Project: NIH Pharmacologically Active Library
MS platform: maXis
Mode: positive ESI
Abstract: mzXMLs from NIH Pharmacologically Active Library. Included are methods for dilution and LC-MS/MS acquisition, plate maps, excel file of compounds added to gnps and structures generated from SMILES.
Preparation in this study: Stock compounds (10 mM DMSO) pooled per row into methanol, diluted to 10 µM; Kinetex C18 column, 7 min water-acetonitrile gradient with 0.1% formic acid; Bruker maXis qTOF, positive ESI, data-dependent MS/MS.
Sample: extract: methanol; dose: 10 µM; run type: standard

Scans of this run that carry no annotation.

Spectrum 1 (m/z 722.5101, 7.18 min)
Major, 20-100%	685.4340
Minor, 0-20%	686.4398 495.2612 551.3234 439.2019 607.3895 496.2662 440.2072

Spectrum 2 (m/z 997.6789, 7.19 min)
Major, 20-100%	686.4443 685.4301 607.3911 551.3289 337.1029 333.2025 340.2961 374.0164 333.2358 335.1604 338.2355 270.9723 341.2657 340.2249

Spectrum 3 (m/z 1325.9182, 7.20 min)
Major, 20-100%	607.3894 495.2636 663.4532 551.3273 664.4580 552.3362 608.3928 496.2661
Minor, 0-20%	439.2079 665.4625 497.2726 609.3927 685.4141 441.2014

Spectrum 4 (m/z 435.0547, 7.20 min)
Major, 20-100%	381.0016 280.8974 379.0063 282.8979 435.0492 382.9977 382.0038 350.9526 278.9057 336.9582 322.9431 380.0090 433.0520
Minor, 0-20%	338.9485

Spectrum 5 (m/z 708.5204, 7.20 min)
Major, 20-100%	495.2674 551.3240 439.2055 607.3832
Minor, 0-20%	440.2124 663.4570 664.4411 327.0854 608.3937 383.1396 552.3401 496.2719 669.4399 706.4577

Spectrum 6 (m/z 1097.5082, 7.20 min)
Major, 20-100%	433.0511 435.0476 437.0450 436.0496
Minor, 0-20%	434.0579 381.0018 438.0498 379.0063 439.0422 382.9980 433.7866 437.1071 431.1732 433.1168

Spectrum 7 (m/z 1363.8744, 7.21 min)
Major, 20-100%	701.4057 607.3911 663.4462 551.3292 702.4131 708.5103 685.4415 703.4064
Minor, 0-20%	702.9349 704.5037 704.4463 495.2660 525.4788 546.9268

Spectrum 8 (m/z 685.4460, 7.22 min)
Major, 20-100%	685.4359
Minor, 0-20%	496.2683 441.2054

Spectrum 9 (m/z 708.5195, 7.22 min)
Major, 20-100%	551.3304 607.3913 495.2625 439.2028 496.2690 552.3329 608.3937 383.1409 553.3052 384.1412 706.4543 497.2761 663.4466 664.4382

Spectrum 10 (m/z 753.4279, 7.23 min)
Major, 20-100%	710.3817 711.3757 709.3849 685.4435 685.4139 687.4410 712.3740 686.4396 647.4177 692.4267 750.5057 693.3405 751.5264 749.4954

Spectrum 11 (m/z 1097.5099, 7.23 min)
Major, 20-100%	435.0516 433.0520 436.0573 437.0533 435.2834 431.3462 381.0004 434.0515 685.4305 439.2469 437.0467 383.6624 433.1116
Minor, 0-20%	399.2237

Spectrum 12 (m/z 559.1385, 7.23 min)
Major, 20-100%	116.0718 487.3088 303.0602 419.2775 272.8366 557.4860 546.6016 525.3607 227.0426 445.2657 347.0164 268.0481 346.1234 394.8257

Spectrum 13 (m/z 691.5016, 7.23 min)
Major, 20-100%	688.4433 689.4439
Minor, 0-20%	687.4428 691.5059 439.2051 495.2686 402.9346 496.2686 177.0979 208.0567 607.3807 680.4541 689.7478 648.4227

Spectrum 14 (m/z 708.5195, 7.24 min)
Major, 20-100%	495.2616 607.3868 439.2014 552.3277 383.1359 496.2664 551.3276 705.4669 440.1988
Minor, 0-20%	688.4675 608.3925 664.4567 663.4478 687.4724

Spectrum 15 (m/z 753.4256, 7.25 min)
Major, 20-100%	711.3769 685.4322 710.3817 709.3777 712.3805 686.4343 695.3397 647.4304 687.4401 632.4299 713.3740
Minor, 0-20%	749.4784 693.3453 241.8174

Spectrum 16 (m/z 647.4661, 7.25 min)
Major, 20-100%	647.4650 62.0045 111.1168 403.1742
Minor, 0-20%	314.0478 226.9466 535.3203 111.0455 605.3635 645.4797 561.3845 193.9556 368.8382 438.1795

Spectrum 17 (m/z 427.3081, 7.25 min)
Major, 20-100%	269.2093 226.1557 147.1176 318.2094 203.1311 273.0370 425.4784 182.0988 159.0952 173.1602 411.2953 317.1912 400.2184 399.9118

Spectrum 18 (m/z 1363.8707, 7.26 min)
Major, 20-100%	701.4105 607.3953 702.4154 663.4487 551.3194 685.4355 552.3538
Minor, 0-20%	495.2645 364.9306 703.5121 703.3992 704.5384 708.5339 485.2896

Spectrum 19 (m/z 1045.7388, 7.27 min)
Major, 20-100%	383.2755 384.2799
Minor, 0-20%	691.4098 685.4426 692.3918 495.2642 385.2763 663.4517 691.9255 448.2313 551.3232 647.4111 607.3994 686.4334

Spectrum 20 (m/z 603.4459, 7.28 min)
Major, 20-100%	603.4405
Minor, 0-20%	150.1251 185.8974 337.1876 173.1497 569.8679 371.1966 339.1787 542.3402 517.3570 219.1471 180.0794 268.8176 275.1591

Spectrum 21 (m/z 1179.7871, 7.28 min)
Major, 20-100%	516.3278 517.3284 519.3077
Minor, 0-20%	404.2011 266.1436 685.4271 520.3080 344.1846 456.3117 514.9025 518.3345 390.1295 441.3432 202.1237

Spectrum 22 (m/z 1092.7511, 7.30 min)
Major, 20-100%	430.2922 431.2957 685.4348
Minor, 0-20%	686.4454 430.3487 427.3026 435.2748 432.2971 226.9553 158.9657 687.4354 318.2344 433.3312 326.3631

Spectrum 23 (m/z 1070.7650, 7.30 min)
Major, 20-100%	685.4365 250.1789 221.1741 686.4435
Minor, 0-20%	251.1824 687.4474 406.2877 413.2547 178.1204 247.2672 266.1736 236.1633 222.1748 387.1320

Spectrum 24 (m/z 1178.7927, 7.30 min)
Major, 20-100%	516.3258 517.3315
Minor, 0-20%	685.4274 248.1264 519.3050 404.2014 456.3006 344.1868 266.1390 515.4243 47.9540 230.1270 371.1776 289.1088

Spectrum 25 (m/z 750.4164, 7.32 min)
Major, 20-100%	709.3820 711.3772 710.3779 685.4261 712.3779 686.4227 693.3548 694.3484
Minor, 0-20%	653.3186 387.2138 720.3820 315.0563 143.0887 696.3403

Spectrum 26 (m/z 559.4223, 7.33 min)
Major, 20-100%	559.4266 302.2129 263.2696 535.3179 261.1233 89.9169 301.2098 202.1168 516.8326 557.6051 473.3201 473.3494 282.2830 303.0704

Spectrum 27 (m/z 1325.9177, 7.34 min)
Major, 20-100%	495.2650 663.4509 551.3279 607.3893 664.4551 496.2688 608.3923 552.3318
Minor, 0-20%	439.2031 665.4567 609.3945 497.2720 440.2069 553.3332

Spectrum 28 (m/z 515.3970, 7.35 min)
Major, 20-100%	359.2122 257.2400 289.1494 324.9766 285.9903 489.8120 159.1229 209.1750 496.4238 103.0751 396.6946 360.3788 495.3025 512.4532

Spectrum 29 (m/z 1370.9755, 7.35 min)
Major, 20-100%	663.4540 607.3879 551.3301 664.4554 708.5149 495.2659 608.3942
Minor, 0-20%	552.3301 665.4537 709.5126 709.3812 496.2759 710.5142 439.2004

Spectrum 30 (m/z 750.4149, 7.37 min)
Major, 20-100%	709.3762 711.3777 685.4373 710.3824 693.3512 712.3784 694.3522 686.4346 695.3497 691.4168
Minor, 0-20%	696.3384 691.9219 703.4477 707.0736

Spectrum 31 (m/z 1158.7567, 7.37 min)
Major, 20-100%	496.2965 685.4376 686.4395 497.2919
Minor, 0-20%	687.4387 498.2851 436.3569 703.4636 355.3262 601.3892 500.3214 605.6774 684.1611 331.2280

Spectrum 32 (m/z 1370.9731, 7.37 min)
Major, 20-100%	663.4515 607.3904 551.3250 664.4540 608.3941 495.2619 552.3286
Minor, 0-20%	708.5101 665.4651 709.5160 497.2846 710.5191 496.2668 703.4124

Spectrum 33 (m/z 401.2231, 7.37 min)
Major, 20-100%	278.0807 296.0948 262.0452 147.1173 191.1402 352.6848 264.0406 246.1014 324.6545 325.1573 274.1038 193.0282 327.9904 218.9882

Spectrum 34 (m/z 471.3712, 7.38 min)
Major, 20-100%	471.3672 362.1852 306.1250 250.0611 147.1189 249.0858 407.3013
Minor, 0-20%	294.1801 429.8828 137.1032 156.9986 151.1414 229.1830 427.9702

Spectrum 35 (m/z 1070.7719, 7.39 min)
Major, 20-100%	685.4369 686.4362 250.1755 687.4371
Minor, 0-20%	206.1508 221.1770 236.1687 411.3120 266.1714 267.1723 294.1667 411.2800 223.1818 362.2944

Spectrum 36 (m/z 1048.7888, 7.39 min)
Major, 20-100%	383.3111 495.2641 663.4543 551.3240 607.3907 496.2668 552.3300
Minor, 0-20%	608.3888 664.4562 439.1968 685.4453 686.4300 384.3129 390.2913

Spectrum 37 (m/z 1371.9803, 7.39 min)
Major, 20-100%	663.4523 607.3915 551.3323 664.4554 608.3949 495.2640 708.5131 552.3295
Minor, 0-20%	665.4535 496.2780 609.4081 709.5057 439.2054 553.3327

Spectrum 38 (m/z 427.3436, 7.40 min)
Major, 20-100%	427.3409 188.7907 210.1551 302.2883 277.9597 245.0629 209.0601 425.2657 173.0924 271.2645 209.1090
Minor, 0-20%	212.1390 384.3649 328.6542

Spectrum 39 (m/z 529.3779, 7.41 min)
Major, 20-100%	526.4022 328.1169 371.1513 240.0847 199.8740 427.2834 443.5000 521.4229 129.9854 526.8504 214.1644 481.5753 347.3025 428.2178

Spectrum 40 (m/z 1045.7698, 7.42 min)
Major, 20-100%	383.3131 685.4318 383.2204 384.3157 686.4391
Minor, 0-20%	692.4042 495.2655 663.4548 691.4204 692.9072 384.2253 385.2985 552.3148 383.3674

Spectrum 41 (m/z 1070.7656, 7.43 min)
Major, 20-100%	685.4360 686.4300 408.3419 411.3080 250.1805 405.2518 405.1895 686.1000 1068.6576 221.1739 129.9877 410.3078 687.4509 151.0706

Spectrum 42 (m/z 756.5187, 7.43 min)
Major, 20-100%	686.4393 685.4385 712.3704 94.0650 711.3745 712.3788 714.3806 754.4608 440.2159 552.3268 695.3900
Minor, 0-20%	95.0734 618.4161 94.0887

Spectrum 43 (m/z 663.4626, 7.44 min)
Major, 20-100%	439.2042 495.2653 383.1412 327.0779 551.3273 496.2685 440.2059
Minor, 0-20%	384.1444 552.3309 607.3896 251.0457 328.0808 307.1083 497.2729

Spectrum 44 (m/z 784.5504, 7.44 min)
Major, 20-100%	122.0982 123.0952 124.0887
Minor, 0-20%	439.2025 495.2709 551.3242 685.4391 686.4449 607.3969 552.3336 747.4139 383.1467 217.2100 608.4116

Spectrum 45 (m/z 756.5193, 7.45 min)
Major, 20-100%	685.4353 686.4397 94.0662 712.3835 711.3667 551.3193 687.4305 713.3963 743.7045
Minor, 0-20%	663.4552 692.9096 696.3569 505.2254 205.0791

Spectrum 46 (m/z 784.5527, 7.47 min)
Major, 20-100%	122.0964 123.0935 495.2731 439.2018
Minor, 0-20%	124.0858 607.3936 496.2647 551.3279 685.4415 663.4532 552.3340 559.2044 747.3970 686.4188

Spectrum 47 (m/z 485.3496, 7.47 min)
Major, 20-100%	485.3472 483.4063 100.0723 335.2138
Minor, 0-20%	149.1342 403.7300 356.3473 191.1689 269.2224 292.1013 235.0869 175.1459 434.3343 330.3265

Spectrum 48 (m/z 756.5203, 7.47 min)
Major, 20-100%	685.4303 94.0664 712.3859 686.4369 711.3630 647.4159 495.2590 692.9016 608.3937 233.1743 253.0827 335.0530 185.1140 713.3860

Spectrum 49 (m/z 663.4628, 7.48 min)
Major, 20-100%	439.2043 495.2658 383.1410 327.0783 496.2686 551.3281 440.2072 384.1445
Minor, 0-20%	552.3319 251.0471 607.3893 307.1077 328.0818 497.2714

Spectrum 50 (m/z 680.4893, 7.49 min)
Major, 20-100%	495.2654 551.3268 439.2008 496.2684 607.3896 383.1418 552.3294 608.3958 440.2076
Minor, 0-20%	384.1408 663.4551 327.0811 664.4524 307.1099

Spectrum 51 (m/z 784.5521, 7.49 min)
Major, 20-100%	122.0967 124.0853
Minor, 0-20%	123.0952 495.2679 439.2081 607.3923 496.2623 551.3150 663.4577 106.0627 440.2042 608.4031 685.4194 686.4402

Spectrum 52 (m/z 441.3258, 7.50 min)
Major, 20-100%	352.6777 353.1744
Minor, 0-20%	147.1164 354.6786 278.0818 353.6776 264.0367 332.0396 220.1618 191.1358 262.0478 346.0011 189.1735 239.0952

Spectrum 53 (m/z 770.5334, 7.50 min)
Major, 20-100%	108.0806 109.0803 685.4299 687.4442 686.4434 439.2146 727.3873 495.2803 728.3749
Minor, 0-20%	685.4693 767.0053 226.9465 495.2529 106.0668

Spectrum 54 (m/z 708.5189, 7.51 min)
Major, 20-100%	495.2637 551.3268 607.3877 439.2012 496.2660 608.3939 663.4502 552.3328 440.1940 327.0796
Minor, 0-20%	383.1346 609.4018 705.5009 706.4781

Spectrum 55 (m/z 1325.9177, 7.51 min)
Major, 20-100%	551.3281 663.4525 607.3904 495.2657 664.4561 608.3896 496.2677 552.3320
Minor, 0-20%	609.3913 497.2694 665.4658 439.2039 553.3307 383.1351

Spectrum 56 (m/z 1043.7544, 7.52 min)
Major, 20-100%	685.4326 686.4354
Minor, 0-20%	687.4344 385.2340 383.2670 691.9015 376.2484 688.4283 664.4545 720.3999 381.3011 647.4218 368.1734 723.3712

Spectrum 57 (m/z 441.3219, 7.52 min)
Major, 20-100%	352.6790 353.6758 278.0801 353.1762 325.6501 147.1212 341.9996 244.0851 191.1489 366.0379 217.0749 392.3262 223.0179 312.2410

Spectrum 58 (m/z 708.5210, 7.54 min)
Major, 20-100%	439.2049 495.2684 551.3234 607.3871 383.1391 705.5131 496.2586 552.3303 608.3881
Minor, 0-20%	440.2093 687.4770 384.1332 706.5226 609.4023

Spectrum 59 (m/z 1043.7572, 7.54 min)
Major, 20-100%	685.4322 686.4288 385.2307
Minor, 0-20%	691.9126 383.3062 687.4349 383.2743 692.9276 687.4744 691.4109 384.1459 685.5123 648.4683 663.4504

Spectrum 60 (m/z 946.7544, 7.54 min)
Major, 20-100%	607.3824 663.4415 439.2083 685.4348 551.3203 495.2605 440.2094 285.1925 282.1137 552.3185 287.1547 496.2686 608.4059 172.1064

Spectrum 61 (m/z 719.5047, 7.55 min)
Major, 20-100%	495.2639 551.3245 439.2044 496.2708 383.1432 607.3864
Minor, 0-20%	552.3286 717.5071 327.0762 440.2050 663.4429 519.2624 350.7227 439.2510

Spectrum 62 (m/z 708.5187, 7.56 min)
Major, 20-100%	495.2677 551.3256 607.3922 439.2021 383.1425 496.2642 608.3853 705.5132 440.2085 663.4487 552.3282
Minor, 0-20%	497.2698 688.4866 483.5513

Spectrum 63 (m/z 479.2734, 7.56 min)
Major, 20-100%	479.2676
Minor, 0-20%	251.0510 308.1194 309.1123 364.1741 248.8881 439.2056 253.0606 402.1045 240.9055 252.0509 275.3015 270.0660 365.1727

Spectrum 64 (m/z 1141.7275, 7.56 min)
Major, 20-100%	479.2675 685.4356 480.2693 686.4396
Minor, 0-20%	607.3937 663.4529 608.3937 687.4463 481.2685 551.3113 664.4638 552.3204 495.2659 439.2047

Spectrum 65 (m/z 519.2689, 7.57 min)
Major, 20-100%	479.2697 480.2748 345.1654
Minor, 0-20%	140.0931 293.2798 251.0444 315.2345 363.1739 401.2549 516.3539 291.1465 81.9722 240.9982 443.7351

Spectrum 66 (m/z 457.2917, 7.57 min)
Major, 20-100%	345.1627 401.2288 289.1008 402.2287 346.1657
Minor, 0-20%	102.9681 195.0634 235.0871 194.9995 290.1051 216.1203 210.1233 213.0647 301.1405

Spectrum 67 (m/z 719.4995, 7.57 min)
Major, 20-100%	495.2685 551.3266 439.2072 607.3881 496.2744 663.4498
Minor, 0-20%	307.1096 440.2133 608.4001 719.4893 552.3212 251.0531 519.2671 114.9874

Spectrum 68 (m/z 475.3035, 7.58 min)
Major, 20-100%	251.0464 307.1074 252.0485
Minor, 0-20%	363.1724 175.0156 308.1125 364.1655 473.3405 147.1162 401.2242 346.1684 309.1119 240.1860 136.9028

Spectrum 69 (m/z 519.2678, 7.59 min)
Major, 20-100%	517.3675 399.0526 504.8268 196.0456 480.2597 484.1329 288.1484 479.2823 277.2430 123.0813 405.3673 257.0260 413.2595 517.3351

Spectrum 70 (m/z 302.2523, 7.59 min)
Major, 20-100%	302.2493 286.2165 287.2247
Minor, 0-20%	272.1945 184.1080 235.0533 288.2565 229.1376 259.1427 230.1446 170.0939 230.1662 212.2411 182.0935

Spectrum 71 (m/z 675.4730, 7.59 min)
Major, 20-100%	495.2658 439.2018 551.3290 675.4641 607.3876 383.1390 663.4487
Minor, 0-20%	426.0287 311.9703 70.0199 487.5547 273.3299 441.2178 583.3740

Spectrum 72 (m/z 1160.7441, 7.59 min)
Major, 20-100%	685.4338 497.2789 686.4396
Minor, 0-20%	226.9481 499.4081 498.2862 687.4274 441.2346 154.1807 495.3795 421.3789 293.8762 662.2145 682.1475

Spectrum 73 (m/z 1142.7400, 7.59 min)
Major, 20-100%	685.4346 551.3258 686.4287 552.3271 479.2717 608.3919 664.4505 495.2406 495.2780 607.3988 480.2761 553.3085 481.2918 665.4627

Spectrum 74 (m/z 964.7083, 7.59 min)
Major, 20-100%	302.2455 685.4254 304.2981 686.4327 301.1389 305.1771 299.2046 306.1656 519.2625 302.1475 687.4459 303.2502
Minor, 0-20%	486.9089 303.8804

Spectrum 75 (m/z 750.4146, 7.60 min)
Major, 20-100%	709.3769 710.3798 711.3804 693.3514
Minor, 0-20%	695.3464 712.3832 685.4312 694.3503 487.1812 387.2152 713.3859 696.3488 653.3238 631.4205

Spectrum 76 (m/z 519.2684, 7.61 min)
Major, 20-100%	447.1616 251.1410 154.0744 172.0176 517.3813 334.3429 493.1386 337.7250 353.1832 517.4256 143.0188 208.1657 337.0962 491.9504

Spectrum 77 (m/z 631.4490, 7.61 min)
Major, 20-100%	631.4437 251.0918
Minor, 0-20%	98.9783 387.3237 199.1258 576.3526 187.0769 186.1389 115.0758 222.9911 459.2544 628.9572 629.0820 629.4374

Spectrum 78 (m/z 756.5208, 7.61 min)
Major, 20-100%	712.3833 685.4355 696.3564 711.3646 713.3798 94.0660 754.4658 686.4410
Minor, 0-20%	714.3841 687.4462 551.3198 753.4471 431.2660 317.0494

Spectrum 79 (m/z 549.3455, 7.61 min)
Major, 20-100%	377.1931 509.3938 490.3008 189.0612 197.0724 207.0643 547.3571 183.9487 214.1230 439.2295 185.0851 360.3446 487.0714 492.3434

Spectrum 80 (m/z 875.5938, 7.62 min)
Major, 20-100%	215.1246 217.1059 211.1231 213.1393 685.4307 520.2623 214.1517 686.4557 213.1101 875.5852 815.5737 215.2606 589.3549 495.2624

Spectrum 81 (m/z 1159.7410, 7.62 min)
Major, 20-100%	685.4337 686.4342 497.2816 498.2728 441.2010 687.4443
Minor, 0-20%	464.7597 186.0928 551.3159 493.3508 495.3403 869.1558 218.9733 338.1714

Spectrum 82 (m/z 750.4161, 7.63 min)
Major, 20-100%	709.3795 711.3788 710.3839 712.3820 693.3467
Minor, 0-20%	685.4380 695.3447 653.3098 694.3588 387.2076 205.0885 713.3908 686.4402 269.0986

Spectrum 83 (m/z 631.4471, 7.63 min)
Major, 20-100%	205.0914 609.4263 355.1017 176.9843 628.7690 188.1460 475.8274 150.0474 182.9651 251.1164 277.1508 159.0303 413.2887 574.3897

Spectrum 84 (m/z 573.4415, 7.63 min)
Major, 20-100%	165.0933 308.0916 529.4984 195.1080 464.2718 349.6656 186.1258 241.1931 524.3723 318.9668 489.1304 185.1577 375.9945 449.3328

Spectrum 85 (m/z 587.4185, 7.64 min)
Major, 20-100%	520.2641 541.4106 343.1350 333.2673 403.3110 419.2457 556.2772 326.3816 171.0353 246.8516 546.5189 82.8776 109.1079 581.6891

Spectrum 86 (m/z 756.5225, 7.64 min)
Major, 20-100%	685.4438 711.3755 686.4357 712.3721 713.3873 94.0648 712.4587 52.9057 714.3531 494.1436 583.4041 440.2202 687.4387 419.2375

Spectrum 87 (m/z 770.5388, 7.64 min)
Major, 20-100%	108.0821 685.4258 112.0800 495.2606 438.2472 395.2577 435.2648 158.9601 767.7515 514.4476 472.2307
Minor, 0-20%	228.9996 686.4356 692.4175

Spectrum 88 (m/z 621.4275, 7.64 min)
Major, 20-100%	621.4268 618.4086 618.4616
Minor, 0-20%	116.1321 311.2753 541.8295 502.5944 619.4100 225.0680 585.8584 332.8097 477.7831 519.2711 362.0703

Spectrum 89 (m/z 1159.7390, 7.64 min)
Major, 20-100%	685.4327 686.4338 497.3245
Minor, 0-20%	495.2619 496.3094 155.0795 500.4550 494.3445 369.1946 498.4864 689.5923 352.1935 495.8351 337.7368

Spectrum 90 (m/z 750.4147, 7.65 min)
Major, 20-100%	709.3817 711.3799 710.3837 693.3517 712.3807 695.3490
Minor, 0-20%	694.3470 696.3521 685.4376 653.3076 654.3242 489.1852 653.3187 631.4258

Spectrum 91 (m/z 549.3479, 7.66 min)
Major, 20-100%	207.0616 161.0601 225.0752 179.0710 489.3176 547.3875 546.3554 520.8591 259.1462 547.7939 491.3307 139.0727 183.0637 490.3125
